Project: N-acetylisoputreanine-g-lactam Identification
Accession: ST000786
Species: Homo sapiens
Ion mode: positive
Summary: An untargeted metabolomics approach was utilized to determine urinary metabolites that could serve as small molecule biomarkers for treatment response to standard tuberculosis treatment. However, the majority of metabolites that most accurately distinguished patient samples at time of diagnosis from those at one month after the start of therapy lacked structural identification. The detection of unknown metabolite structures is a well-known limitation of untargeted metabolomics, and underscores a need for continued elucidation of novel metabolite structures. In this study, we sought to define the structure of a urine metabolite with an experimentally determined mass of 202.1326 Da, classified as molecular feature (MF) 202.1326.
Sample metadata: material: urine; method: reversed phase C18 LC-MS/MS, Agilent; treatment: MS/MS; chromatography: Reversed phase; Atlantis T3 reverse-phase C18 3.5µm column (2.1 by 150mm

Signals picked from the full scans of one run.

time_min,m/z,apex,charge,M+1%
1.12,118.944,8.6e3,-,-
1.12,141.960,7.8e3,-,-
1.12,135.947,6.3e3,-,-
1.12,117.953,5.5e3,-,-
1.12,84.961,3.2e3,-,-
1.13,59.050,1.5e4,-,-
1.13,159.963,3.6e3,-,-
1.13,143.057,3.2e3,-,-
1.17,160.969,7.0e3,-,-
1.20,125.039,6.2e3,-,-
1.20,55.055,5.0e3,-,-
1.20,201.161,4.0e3,-,-
1.22,100.114,4.7e5,-,-
1.22,210.970,4.6e3,-,-
1.23,220.999,1.2e4,-,-
1.23,144.993,3.5e3,-,-
1.24,61.155,3.6e3,-,-
1.25,118.087,8.6e3,-,-
1.25,160.967,7.8e3,-,-
1.25,90.092,6.0e3,-,-
1.25,75.055,3.3e3,-,-
1.25,72.082,3.2e3,-,-
1.26,101.115,4.5e4,-,-
1.27,174.994,6.3e3,-,-
1.27,205.028,3.4e3,-,-
1.30,127.043,6.1e3,-,-
1.30,116.077,4.3e3,-,-
1.31,98.062,3.9e3,-,-
1.31,205.193,3.6e3,-,-
1.34,61.041,5.5e5,1,2
1.34,129.057,6.8e3,-,-
1.34,115.066,5.6e3,-,-
1.34,130.090,3.3e3,-,-
1.35,86.097,7.2e3,-,-
1.36,121.073,6.5e4,1,5
1.36,132.103,1.6e4,-,-
1.36,128.108,6.9e3,-,-
1.36,180.071,6.0e3,-,-
1.36,117.066,3.4e3,-,-
1.37,115.060,5.2e3,-,-
1.37,104.072,5.0e3,-,-
1.39,114.068,4.7e4,-,-
1.39,127.042,6.0e3,-,-
1.39,116.072,4.7e3,-,-
1.39,185.131,4.6e3,-,-
1.40,124.041,1.2e4,-,-
1.40,102.055,3.1e3,-,-
1.43,145.050,4.3e3,-,-
1.44,258.961,4.0e3,-,-
1.45,169.001,4.1e3,-,-
1.45,304.975,4.1e3,-,-
1.46,83.023,4.0e5,1,2
1.46,151.013,1.7e4,-,-
1.46,143.056,1.4e4,-,-
1.46,138.055,3.9e3,-,-
1.47,115.043,3.8e3,-,-
1.50,139.048,6.2e3,-,-
1.50,153.057,4.0e3,-,-
1.50,140.069,3.9e3,-,-
1.52,207.113,4.5e3,-,-
1.54,115.040,3.2e3,-,-
1.56,364.934,3.4e3,-,-
1.57,159.970,7.0e3,-,-
1.57,1541.715,4.8e3,-,-
1.58,1564.728,3.5e3,-,-
1.58,1293.095,3.1e3,-,-
1.60,1043.297,1.5e4,-,-
1.60,737.373,1.2e4,-,-
1.60,1213.289,1.0e4,-,-
1.60,227.266,4.8e3,-,-
1.60,1587.705,4.5e3,-,-
1.60,364.937,4.0e3,-,-
1.60,1417.747,3.9e3,-,-
1.61,430.920,2.9e5,1,7
1.61,362.932,2.0e5,-,-
1.61,702.875,1.8e5,1,11
1.61,770.864,1.6e5,1,12
1.61,566.897,1.6e5,1,9
1.61,498.909,1.5e5,1,8
1.61,838.853,1.5e5,1,14
1.61,634.886,1.4e5,1,10
1.61,906.841,1.0e5,1,15
1.61,974.829,8.9e4,1,16
1.61,1042.818,7.5e4,1,17
1.61,1110.807,6.2e4,-,-
1.61,1178.796,5.1e4,-,-
1.61,294.943,5.0e4,-,-
1.61,940.836,4.9e4,-,-
1.61,1008.825,4.2e4,1,18
1.61,1246.782,3.9e4,-,-
1.61,1076.813,3.5e4,-,-
1.61,1314.773,3.0e4,-,-
1.61,839.354,1.8e4,2,115
1.61,907.343,1.7e4,2,89
1.61,771.366,1.6e4,2,122
1.61,873.348,1.6e4,1,17
1.61,805.359,1.5e4,-,-
1.61,941.338,1.5e4,-,-
1.61,1009.326,1.4e4,-,-
1.61,1348.765,1.4e4,-,-
1.61,1077.313,1.3e4,-,-
1.61,1247.242,1.3e4,-,-
1.61,1145.300,1.1e4,-,-
1.61,1337.436,1.1e4,-,-
1.61,1349.261,7.9e3,1,19
1.61,1405.748,7.2e3,-,-
1.61,1632.373,4.4e3,-,-
1.61,1610.042,3.8e3,-,-
1.61,669.883,3.3e3,-,-
1.64,226.956,8.6e5,1,4
1.64,90.978,6.7e5,1,1
1.64,158.967,3.0e5,-,-
1.64,136.050,1.6e4,-,-
1.70,306.875,5.1e4,-,-
1.70,374.863,4.9e4,-,-
1.70,352.881,4.8e4,-,-
1.73,142.951,4.4e5,-,-
1.73,262.911,2.1e5,-,-
1.73,382.871,1.5e5,-,-
1.73,284.893,1.5e5,-,-
1.73,404.853,1.1e5,-,-
1.73,120.968,4.9e4,-,-
1.73,415.845,2.5e4,-,-
1.76,124.939,2.0e4,-,-
1.80,342.852,6.4e4,-,-
1.80,484.794,3.6e4,-,-
1.80,462.809,3.3e4,-,-
1.80,320.870,2.6e4,-,-
1.80,344.851,2.2e4,-,-
1.80,626.731,2.1e4,-,-
1.80,477.798,1.2e4,-,-
1.80,642.723,8.7e3,-,-
1.80,165.086,3.9e3,-,-
1.83,164.933,3.1e5,-,-
1.83,222.892,9.6e4,-,-
1.83,224.889,3.2e4,-,-
1.83,422.793,2.7e4,-,-
1.83,506.778,2.6e4,-,-
1.83,400.812,2.5e4,-,-
1.83,564.736,2.4e4,-,-
1.83,282.848,2.2e4,-,-
1.83,542.751,2.1e4,-,-
1.83,566.744,2.1e4,-,-
1.83,624.700,1.9e4,-,-
1.83,435.806,1.8e4,-,-
1.83,482.752,1.8e4,-,-
1.83,402.811,1.6e4,-,-
1.83,544.753,1.5e4,-,-
1.83,436.804,1.2e4,-,-
1.83,602.710,1.1e4,-,-
1.83,496.779,1.1e4,-,-
1.83,600.708,1.0e4,-,-
1.83,578.737,8.8e3,-,-
1.83,140.906,8.7e3,-,-
1.83,654.682,8.0e3,-,-
1.83,458.770,7.9e3,-,-
1.83,460.769,7.9e3,-,-
1.83,258.868,7.2e3,-,-
1.86,80.949,1.7e5,-,-
1.86,216.926,5.3e4,-,-
1.86,82.946,5.3e4,-,-
1.86,280.851,3.2e4,-,-
1.86,364.834,3.1e4,-,-
1.86,206.897,2.2e4,-,-
1.86,480.754,1.8e4,-,-
1.86,302.833,1.7e4,-,-
1.86,218.923,1.6e4,-,-
1.86,290.880,1.4e4,-,-
1.86,208.894,1.4e4,-,-
1.86,682.658,1.4e4,-,-
1.86,312.862,1.4e4,-,-
1.86,138.909,1.3e4,-,-
1.86,432.821,1.2e4,-,-
1.86,340.807,1.1e4,-,-
1.86,338.810,1.1e4,-,-
1.86,304.830,1.1e4,-,-
1.86,490.779,1.1e4,-,-
1.86,540.714,9.9e3,-,-
1.86,694.675,9.7e3,-,-
1.86,246.871,9.0e3,-,-
1.86,665.687,8.7e3,-,-
1.86,882.561,8.2e3,1,58
1.86,752.634,7.9e3,-,-
1.86,660.671,7.6e3,-,-
1.86,634.704,7.3e3,-,-
1.86,753.633,6.9e3,-,-
1.86,632.717,6.8e3,-,-
1.86,438.803,6.7e3,-,-
1.86,723.646,6.4e3,-,-
1.86,780.623,6.3e3,-,-
1.86,558.761,6.1e3,-,-
1.86,750.639,6.1e3,-,-
1.86,783.617,6.0e3,-,-
1.86,895.578,5.9e3,-,-
1.86,616.728,5.8e3,-,-
1.86,942.539,5.6e3,-,-
1.86,712.650,5.6e3,-,-
1.86,398.768,5.5e3,-,-
1.86,922.552,5.3e3,-,-
1.86,1012.507,5.1e3,-,-
